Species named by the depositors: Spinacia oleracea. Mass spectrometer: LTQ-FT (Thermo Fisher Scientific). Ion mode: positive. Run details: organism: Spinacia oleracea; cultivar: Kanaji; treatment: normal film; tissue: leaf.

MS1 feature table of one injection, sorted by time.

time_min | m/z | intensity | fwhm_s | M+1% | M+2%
18.53 | 308.001 | 9.4e3 | 16 | - | -
18.53 | 541.615 | 8.1e3 | 11 | - | -
18.56 | 786.794 | 2.8e4 | 7 | - | -
18.56 | 425.275 | 2.6e4 | 19 | - | -
18.56 | 359.735 | 2.3e4 | 11 | - | -
18.56 | 269.800 | 2.1e4 | 9 | - | -
18.56 | 359.731 | 1.9e4 | 22 | - | -
18.56 | 1048.879 | 1.6e4 | 7 | - | -
18.56 | 812.419 | 1.5e4 | 12 | - | -
18.56 | 345.537 | 1.2e4 | 25 | - | -
18.56 | 1097.699 | 1.2e4 | 11 | - | -
18.56 | 368.569 | 1.2e4 | 14 | - | -
18.56 | 154.173 | 1.2e4 | 9 | - | -
18.56 | 425.270 | 1.1e4 | 13 | - | -
18.56 | 349.693 | 1.1e4 | 7 | - | -
18.56 | 134.902 | 9.5e3 | 12 | - | -
18.56 | 249.206 | 9.5e3 | 39 | - | -
18.56 | 345.533 | 9.3e3 | 12 | - | -
18.56 | 325.207 | 7.3e3 | 12 | - | -
18.56 | 405.458 | 7.2e3 | 41 | - | -
18.59 | 539.603 | 2.7e4 | 9 | - | -
18.59 | 1049.623 | 2.5e4 | 7 | - | -
18.59 | 460.687 | 2.4e4 | 11 | - | -
18.59 | 359.738 | 2.3e4 | 11 | - | -
18.59 | 552.845 | 2.3e4 | 31 | - | -
18.59 | 524.207 | 2.2e4 | 7 | - | -
18.59 | 691.047 | 2.2e4 | 35 | - | -
18.59 | 502.568 | 2.2e4 | 9 | - | -
18.59 | 1382.024 | 2.1e4 | 20 | - | -
18.59 | 786.542 | 2.1e4 | 9 | - | -
18.59 | 394.887 | 2.1e4 | 14 | - | -
18.59 | 425.249 | 2.0e4 | 13 | - | -
18.59 | 269.802 | 2.0e4 | 11 | - | -
18.59 | 502.576 | 1.9e4 | 18 | - | -
18.59 | 524.875 | 1.9e4 | 7 | - | -
18.59 | 787.544 | 1.9e4 | 9 | - | -
18.59 | 368.548 | 1.9e4 | 16 | - | -
18.59 | 350.118 | 1.8e4 | 7 | - | -
18.59 | 349.581 | 1.8e4 | 7 | - | -
18.59 | 215.841 | 1.8e4 | 11 | - | -
